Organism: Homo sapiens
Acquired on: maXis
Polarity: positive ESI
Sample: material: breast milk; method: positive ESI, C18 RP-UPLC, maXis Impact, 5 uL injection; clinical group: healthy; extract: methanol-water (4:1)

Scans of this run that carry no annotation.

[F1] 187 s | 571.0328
peaks <- data.frame(mass_to_charge = c(110.070, 153.102, 156.076, 183.148, 185.091, 197.166, 211.151, 240.133, 298.176, 327.167, 353.219, 371.229, 423.205, 468.279),
  rel_int = c(360, 184, 1000, 168, 207, 181, 169, 226, 321, 146, 160, 527, 173, 329))

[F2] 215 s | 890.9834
peaks <- data.frame(mass_to_charge = c(120.081, 129.106, 183.148, 184.155, 185.164, 189.126, 191.117, 192.118, 211.142, 219.118, 286.176, 287.181, 348.156, 371.190),
  rel_int = c(301, 80, 242, 89, 66, 120, 154, 66, 252, 155, 1000, 179, 71, 103))

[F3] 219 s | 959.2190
peaks <- data.frame(mass_to_charge = c(86.097, 183.149, 189.122, 211.145, 212.148, 286.175, 287.178, 288.182, 385.251, 386.240, 787.860, 858.407, 858.906, 859.149),
  rel_int = c(40, 244, 68, 154, 49, 1000, 98, 60, 43, 40, 48, 63, 64, 54))

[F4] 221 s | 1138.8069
peaks <- data.frame(mass_to_charge = c(183.150, 189.124, 211.143, 241.154, 286.178, 287.178, 385.256, 666.871, 742.919, 1009.719, 1009.966, 1067.271, 1074.522, 1132.540),
  rel_int = c(138, 112, 290, 65, 1000, 158, 67, 72, 86, 79, 102, 137, 96, 71))

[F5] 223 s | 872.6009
peaks <- data.frame(mass_to_charge = c(129.102, 157.134, 183.147, 184.153, 185.129, 190.126, 211.145, 216.100, 240.134, 244.091, 286.176, 287.178, 428.209, 837.694),
  rel_int = c(253, 642, 406, 109, 136, 97, 448, 86, 102, 147, 1000, 113, 100, 95))

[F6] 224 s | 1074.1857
peaks <- data.frame(mass_to_charge = c(183.149, 211.145, 244.093, 286.177, 287.180, 385.240, 401.249, 845.386, 896.757, 939.763, 945.787, 946.440, 979.111, 979.463),
  rel_int = c(224, 309, 70, 1000, 243, 93, 58, 83, 57, 75, 57, 73, 72, 60))

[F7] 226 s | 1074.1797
peaks <- data.frame(mass_to_charge = c(129.068, 183.149, 189.125, 204.088, 211.144, 244.098, 284.173, 286.177, 287.177, 385.244, 902.053, 978.786, 979.456, 1004.927),
  rel_int = c(49, 191, 152, 141, 160, 94, 60, 1000, 215, 70, 66, 45, 58, 58))

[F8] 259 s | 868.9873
peaks <- data.frame(mass_to_charge = c(169.133, 183.149, 197.126, 199.181, 205.117, 211.141, 227.176, 230.113, 280.166, 448.232, 519.271, 711.406, 729.411, 862.476),
  rel_int = c(388, 488, 443, 830, 696, 398, 1000, 441, 932, 498, 414, 375, 378, 630))

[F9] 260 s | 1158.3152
peaks <- data.frame(mass_to_charge = c(199.180, 227.175, 298.177, 340.262, 415.253, 426.236, 711.401, 712.398, 784.935, 785.435, 862.482, 1143.649, 1144.646, 1158.306),
  rel_int = c(827, 1000, 254, 233, 354, 413, 415, 283, 335, 356, 290, 808, 402, 380))

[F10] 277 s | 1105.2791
peaks <- data.frame(mass_to_charge = c(141.104, 226.119, 272.172, 300.171, 354.175, 369.194, 387.203, 453.241, 468.258, 552.314, 648.437, 663.415, 873.550, 906.534),
  rel_int = c(344, 1000, 568, 998, 592, 628, 463, 409, 628, 434, 399, 430, 487, 351))

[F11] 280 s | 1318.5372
peaks <- data.frame(mass_to_charge = c(226.118, 300.168, 354.176, 369.190, 387.202, 426.236, 453.244, 468.265, 552.312, 572.334, 663.415, 862.475, 1143.650, 1144.655),
  rel_int = c(804, 597, 832, 727, 723, 450, 514, 539, 537, 495, 371, 426, 812, 1000))

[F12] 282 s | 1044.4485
peaks <- data.frame(mass_to_charge = c(183.149, 185.129, 197.129, 211.143, 226.118, 243.144, 298.175, 323.171, 354.176, 453.244, 572.326, 862.477, 889.520, 890.018),
  rel_int = c(385, 449, 387, 365, 798, 430, 370, 511, 1000, 441, 509, 695, 380, 371))

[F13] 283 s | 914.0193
peaks <- data.frame(mass_to_charge = c(183.149, 185.128, 205.118, 211.144, 226.118, 280.163, 282.180, 298.209, 323.170, 325.186, 354.178, 448.236, 453.241, 620.378),
  rel_int = c(577, 395, 253, 451, 696, 258, 251, 280, 372, 328, 1000, 257, 336, 396))

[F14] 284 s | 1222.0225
peaks <- data.frame(mass_to_charge = c(183.150, 185.129, 226.118, 280.163, 298.210, 323.172, 354.178, 784.952, 785.443, 862.476, 863.485, 890.020, 1143.650, 1144.654),
  rel_int = c(551, 970, 785, 524, 717, 1000, 757, 533, 764, 597, 464, 507, 924, 592))

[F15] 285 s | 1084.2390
peaks <- data.frame(mass_to_charge = c(183.149, 197.128, 226.121, 323.172, 354.176, 436.254, 501.248, 511.287, 533.306, 600.316, 624.364, 729.398, 875.497, 1035.553),
  rel_int = c(514, 322, 765, 436, 426, 424, 317, 360, 272, 1000, 386, 314, 245, 335))

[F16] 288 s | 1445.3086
peaks <- data.frame(mass_to_charge = c(226.120, 257.123, 323.174, 327.165, 436.258, 437.259, 501.248, 511.287, 572.331, 600.318, 624.367, 829.975, 1035.557, 1036.566),
  rel_int = c(636, 217, 276, 275, 404, 218, 261, 309, 312, 1000, 221, 227, 341, 217))

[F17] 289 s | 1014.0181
peaks <- data.frame(mass_to_charge = c(101.072, 183.148, 211.143, 226.119, 323.171, 327.163, 354.178, 355.234, 436.256, 448.233, 511.286, 598.306, 624.372, 697.365),
  rel_int = c(222, 472, 331, 1000, 442, 330, 335, 284, 269, 184, 316, 235, 338, 242))

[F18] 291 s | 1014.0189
peaks <- data.frame(mass_to_charge = c(183.149, 198.124, 211.143, 226.118, 309.154, 323.173, 327.167, 354.177, 355.234, 436.254, 511.288, 598.305, 624.369, 697.373),
  rel_int = c(337, 190, 411, 1000, 188, 301, 183, 322, 252, 252, 188, 193, 344, 196))

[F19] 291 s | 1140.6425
peaks <- data.frame(mass_to_charge = c(169.133, 183.148, 205.116, 226.118, 323.171, 327.167, 354.174, 355.233, 436.256, 453.242, 511.287, 624.371, 697.372, 1051.601),
  rel_int = c(282, 429, 252, 1000, 472, 292, 346, 302, 261, 251, 534, 629, 256, 547))

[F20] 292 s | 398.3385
peaks <- data.frame(mass_to_charge = c(131.006, 216.941, 228.976, 240.952, 260.988, 266.042, 272.961, 273.963, 280.942, 295.036, 296.993, 343.226, 379.312, 398.341),
  rel_int = c(87, 89, 67, 82, 75, 107, 73, 68, 73, 72, 84, 70, 75, 1000))

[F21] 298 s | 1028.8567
peaks <- data.frame(mass_to_charge = c(183.148, 197.128, 198.124, 204.085, 211.143, 226.119, 268.165, 323.176, 327.165, 354.175, 410.243, 436.253, 511.282, 624.371),
  rel_int = c(454, 150, 282, 153, 519, 1000, 164, 217, 173, 159, 164, 222, 160, 150))

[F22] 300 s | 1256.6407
peaks <- data.frame(mass_to_charge = c(115.085, 183.148, 211.143, 226.119, 268.166, 323.168, 367.235, 410.241, 436.255, 453.245, 473.244, 511.285, 566.326, 624.374),
  rel_int = c(231, 521, 477, 1000, 265, 220, 205, 210, 379, 197, 187, 258, 197, 281))

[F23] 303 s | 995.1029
peaks <- data.frame(mass_to_charge = c(115.086, 169.133, 183.149, 198.123, 211.145, 217.133, 226.119, 226.152, 323.172, 354.179, 436.257, 511.291, 598.304, 624.380),
  rel_int = c(138, 118, 342, 181, 358, 178, 1000, 141, 212, 152, 214, 127, 116, 157))

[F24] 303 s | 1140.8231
peaks <- data.frame(mass_to_charge = c(183.149, 198.123, 211.141, 226.119, 282.181, 309.153, 323.170, 340.166, 410.239, 411.244, 436.254, 511.288, 578.312, 598.311),
  rel_int = c(388, 515, 600, 1000, 186, 186, 348, 243, 191, 198, 394, 202, 201, 226))

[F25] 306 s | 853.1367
peaks <- data.frame(mass_to_charge = c(115.086, 169.095, 169.133, 183.150, 197.126, 200.138, 209.098, 211.145, 226.119, 227.121, 233.128, 323.168, 354.177, 356.192),
  rel_int = c(231, 288, 200, 562, 205, 191, 189, 528, 1000, 277, 197, 204, 206, 199))

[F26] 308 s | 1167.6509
peaks <- data.frame(mass_to_charge = c(183.150, 198.125, 211.140, 226.117, 323.169, 436.255, 448.229, 470.241, 598.303, 624.371, 640.378, 640.877, 1059.620, 1143.646),
  rel_int = c(489, 183, 648, 1000, 187, 478, 189, 177, 177, 173, 230, 184, 176, 272))

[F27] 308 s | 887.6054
peaks <- data.frame(mass_to_charge = c(129.102, 136.075, 169.134, 183.148, 198.126, 211.144, 226.119, 227.120, 318.143, 323.170, 340.161, 354.179, 387.196, 624.377),
  rel_int = c(220, 189, 221, 365, 341, 292, 1000, 177, 184, 213, 220, 187, 201, 176))

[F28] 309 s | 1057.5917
peaks <- data.frame(mass_to_charge = c(183.150, 198.126, 203.121, 211.143, 217.133, 226.118, 257.121, 323.171, 354.182, 436.257, 470.240, 507.222, 511.287, 624.369),
  rel_int = c(448, 225, 365, 512, 217, 1000, 239, 234, 227, 356, 234, 256, 288, 239))

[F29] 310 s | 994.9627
peaks <- data.frame(mass_to_charge = c(115.086, 169.131, 183.148, 211.143, 226.117, 245.133, 282.178, 323.175, 339.201, 436.258, 511.287, 598.299, 624.375, 792.484),
  rel_int = c(154, 162, 533, 681, 1000, 180, 152, 205, 206, 188, 189, 167, 205, 154))

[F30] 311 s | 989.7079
peaks <- data.frame(mass_to_charge = c(183.148, 198.122, 211.145, 226.119, 227.123, 233.130, 323.171, 327.168, 354.180, 436.257, 453.247, 470.243, 511.284, 624.370),
  rel_int = c(441, 201, 401, 1000, 261, 262, 272, 292, 180, 198, 250, 188, 287, 183))

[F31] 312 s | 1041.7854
peaks <- data.frame(mass_to_charge = c(115.087, 183.149, 198.123, 211.143, 226.119, 227.119, 245.122, 323.168, 327.163, 437.259, 453.246, 624.374, 716.364, 905.492),
  rel_int = c(282, 507, 624, 679, 1000, 287, 234, 260, 240, 263, 248, 235, 278, 238))

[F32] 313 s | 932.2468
peaks <- data.frame(mass_to_charge = c(136.073, 183.148, 198.125, 211.145, 226.117, 227.120, 233.126, 261.129, 268.161, 323.170, 325.185, 327.165, 440.252, 552.311),
  rel_int = c(226, 489, 292, 251, 1000, 265, 287, 223, 262, 434, 231, 232, 218, 212))

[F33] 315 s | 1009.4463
peaks <- data.frame(mass_to_charge = c(183.149, 198.122, 211.144, 226.119, 226.157, 245.128, 268.163, 340.162, 354.177, 410.242, 436.256, 453.245, 598.301, 624.370),
  rel_int = c(443, 245, 405, 1000, 205, 247, 276, 195, 191, 195, 237, 199, 198, 249))

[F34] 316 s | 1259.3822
peaks <- data.frame(mass_to_charge = c(169.103, 183.147, 211.146, 226.118, 268.164, 323.171, 340.159, 367.232, 410.241, 436.250, 437.255, 453.244, 480.319, 911.489),
  rel_int = c(218, 372, 304, 1000, 406, 336, 344, 383, 494, 590, 265, 363, 207, 383))

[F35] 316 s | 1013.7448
peaks <- data.frame(mass_to_charge = c(183.148, 198.125, 211.143, 226.118, 233.128, 245.128, 268.164, 323.169, 324.228, 354.173, 436.255, 473.236, 624.373, 862.475),
  rel_int = c(399, 281, 519, 1000, 204, 320, 232, 209, 182, 230, 240, 202, 186, 207))

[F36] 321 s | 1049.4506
peaks <- data.frame(mass_to_charge = c(101.071, 115.089, 169.132, 183.149, 197.125, 211.144, 226.119, 227.122, 261.124, 268.163, 324.231, 436.255, 453.243, 598.300),
  rel_int = c(184, 180, 272, 408, 192, 279, 1000, 288, 255, 238, 177, 274, 225, 216))

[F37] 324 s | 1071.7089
peaks <- data.frame(mass_to_charge = c(169.134, 183.148, 211.145, 226.116, 268.166, 282.180, 323.171, 340.163, 354.179, 410.236, 436.253, 453.244, 550.332, 862.473),
  rel_int = c(208, 328, 445, 1000, 237, 245, 266, 204, 204, 271, 260, 315, 195, 265))

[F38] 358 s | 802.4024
peaks <- data.frame(mass_to_charge = c(124.998, 140.070, 152.068, 188.089, 294.077, 337.273, 338.277, 538.289, 539.301, 556.304, 557.302, 586.323, 604.335, 766.385),
  rel_int = c(88, 128, 186, 217, 156, 1000, 197, 126, 105, 520, 154, 94, 129, 173))

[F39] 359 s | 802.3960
peaks <- data.frame(mass_to_charge = c(152.074, 153.071, 170.080, 220.033, 221.058, 337.274, 338.277, 350.148, 538.287, 556.303, 557.303, 558.302, 568.306, 784.408),
  rel_int = c(139, 122, 87, 89, 72, 1000, 219, 65, 228, 641, 307, 76, 65, 79))

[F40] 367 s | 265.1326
peaks <- data.frame(mass_to_charge = c(131.005, 133.015, 140.980, 162.020, 211.100, 212.106, 216.089, 216.985, 229.109, 230.117, 239.124, 247.121, 248.126, 265.131),
  rel_int = c(50, 80, 50, 50, 156, 112, 48, 54, 165, 44, 61, 611, 65, 1000))

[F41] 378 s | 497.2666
peaks <- data.frame(mass_to_charge = c(107.088, 125.099, 190.961, 192.962, 195.003, 337.201, 337.275, 347.208, 359.254, 439.222, 455.181, 457.231, 473.198, 474.211),
  rel_int = c(40, 37, 36, 40, 89, 89, 214, 36, 49, 101, 100, 1000, 443, 52))

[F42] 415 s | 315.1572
peaks <- data.frame(mass_to_charge = c(105.032, 107.954, 149.060, 196.096, 219.168, 239.133, 255.106, 257.141, 271.097, 275.153, 276.156, 291.121, 293.166, 309.135),
  rel_int = c(91, 89, 183, 84, 84, 272, 96, 435, 110, 1000, 89, 178, 450, 96))

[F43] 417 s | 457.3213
peaks <- data.frame(mass_to_charge = c(239.132, 257.144, 258.151, 275.153, 276.156, 277.160, 277.182, 293.163, 294.168, 311.170, 312.176),
  rel_int = c(135, 285, 45, 1000, 198, 36, 56, 547, 67, 45, 26))

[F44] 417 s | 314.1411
peaks <- data.frame(mass_to_charge = c(105.036, 149.061, 150.059, 219.169, 220.969, 239.133, 257.145, 271.094, 275.152, 276.155, 291.128, 293.164, 309.134, 311.170),
  rel_int = c(77, 228, 68, 64, 52, 172, 324, 61, 1000, 153, 65, 346, 91, 63))

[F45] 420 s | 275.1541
peaks <- data.frame(mass_to_charge = c(95.069, 110.971, 148.087, 161.075, 190.969, 205.036, 221.111, 238.864, 239.132, 240.160, 257.140, 258.145, 259.154, 275.153),
  rel_int = c(24, 19, 20, 30, 23, 22, 19, 23, 211, 22, 236, 31, 24, 1000))

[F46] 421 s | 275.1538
peaks <- data.frame(mass_to_charge = c(109.080, 125.983, 139.004, 145.067, 147.030, 151.060, 164.025, 239.132, 240.140, 241.158, 255.102, 257.142, 262.117, 275.152),
  rel_int = c(34, 35, 36, 42, 34, 34, 34, 339, 53, 61, 36, 419, 40, 1000))

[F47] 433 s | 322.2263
peaks <- data.frame(mass_to_charge = c(119.001, 121.033, 130.999, 149.012, 167.024, 223.054, 229.212, 267.164, 268.166, 285.171, 299.132, 301.166, 303.183, 304.185),
  rel_int = c(90, 54, 169, 405, 174, 134, 56, 246, 58, 308, 75, 120, 1000, 182))

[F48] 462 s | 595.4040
peaks <- data.frame(mass_to_charge = c(191.020, 264.264, 301.201, 317.180, 318.183, 319.165, 321.157, 335.190, 336.193, 337.167, 344.177, 354.203, 358.208),
  rel_int = c(27, 28, 70, 531, 107, 26, 24, 1000, 154, 44, 23, 27, 24))

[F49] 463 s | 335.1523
peaks <- data.frame(mass_to_charge = c(112.970, 140.985, 144.960, 154.998, 157.016, 174.989, 183.008, 189.007, 197.013, 226.041, 239.067, 317.178, 318.186, 331.129),
  rel_int = c(121, 507, 130, 156, 135, 149, 164, 124, 147, 134, 160, 1000, 306, 196))

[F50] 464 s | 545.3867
peaks <- data.frame(mass_to_charge = c(192.019, 301.208, 317.179, 318.182, 319.193, 335.191, 336.194, 353.204, 425.296),
  rel_int = c(21, 29, 564, 120, 31, 1000, 174, 75, 21))

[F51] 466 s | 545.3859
peaks <- data.frame(mass_to_charge = c(95.088, 107.093, 133.970, 177.182, 184.072, 260.242, 285.004, 293.156, 301.200, 317.176, 318.181, 335.190, 336.191, 506.190),
  rel_int = c(36, 39, 35, 36, 44, 38, 33, 43, 36, 635, 208, 1000, 103, 37))

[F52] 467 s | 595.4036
peaks <- data.frame(mass_to_charge = c(207.113, 256.002, 301.143, 305.917, 317.177, 318.181, 318.953, 335.188, 336.200, 337.217, 363.257, 390.985, 480.800, 502.336),
  rel_int = c(47, 45, 50, 50, 585, 133, 43, 1000, 96, 48, 39, 49, 41, 43))

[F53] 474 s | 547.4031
peaks <- data.frame(mass_to_charge = c(106.967, 174.991, 293.181, 294.181, 309.172, 311.189, 312.195, 313.190, 329.199, 330.204, 331.206),
  rel_int = c(22, 21, 239, 97, 22, 962, 147, 44, 1000, 147, 47))

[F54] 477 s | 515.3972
peaks <- data.frame(mass_to_charge = c(131.002, 149.013, 167.023, 223.049, 231.142, 239.235, 295.199, 313.205, 313.274, 331.215, 350.258, 350.759, 387.242, 405.257),
  rel_int = c(180, 280, 289, 739, 436, 147, 198, 377, 231, 1000, 521, 492, 468, 252))

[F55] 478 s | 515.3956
peaks <- data.frame(mass_to_charge = c(112.027, 131.001, 149.012, 167.022, 223.050, 231.142, 313.201, 331.215, 349.226, 350.258, 350.760, 387.240, 388.244, 405.266),
  rel_int = c(189, 256, 172, 405, 504, 514, 234, 1000, 241, 444, 251, 490, 171, 247))

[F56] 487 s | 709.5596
peaks <- data.frame(mass_to_charge = c(184.072, 189.005, 325.212, 337.170, 353.264, 354.271, 365.102, 379.281, 380.285, 381.291),
  rel_int = c(59, 30, 33, 89, 336, 55, 40, 1000, 166, 39))

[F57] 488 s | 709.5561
peaks <- data.frame(mass_to_charge = c(184.075, 185.073, 325.208, 337.168, 339.158, 353.266, 354.268, 365.114, 369.212, 379.282, 380.285, 381.293, 436.337, 657.251),
  rel_int = c(82, 32, 71, 129, 44, 454, 74, 61, 35, 1000, 167, 34, 38, 44))

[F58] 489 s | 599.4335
peaks <- data.frame(mass_to_charge = c(319.193, 320.195, 321.222, 337.205, 338.208, 339.208, 355.217, 356.220),
  rel_int = c(231, 66, 33, 1000, 150, 40, 216, 23))

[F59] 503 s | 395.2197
peaks <- data.frame(mass_to_charge = c(116.982, 139.999, 157.016, 167.037, 170.993, 173.009, 174.991, 177.006, 184.075, 185.009, 187.027, 189.005, 191.022, 264.269),
  rel_int = c(268, 254, 287, 302, 402, 403, 827, 522, 560, 297, 288, 1000, 279, 269))

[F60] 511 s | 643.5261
peaks <- data.frame(mass_to_charge = c(95.090, 139.152, 153.002, 171.010, 184.072, 301.022, 321.216, 321.822, 339.222, 340.179, 353.193, 502.309, 605.533, 643.527),
  rel_int = c(26, 22, 29, 28, 181, 17, 19, 17, 22, 21, 17, 24, 21, 1000))
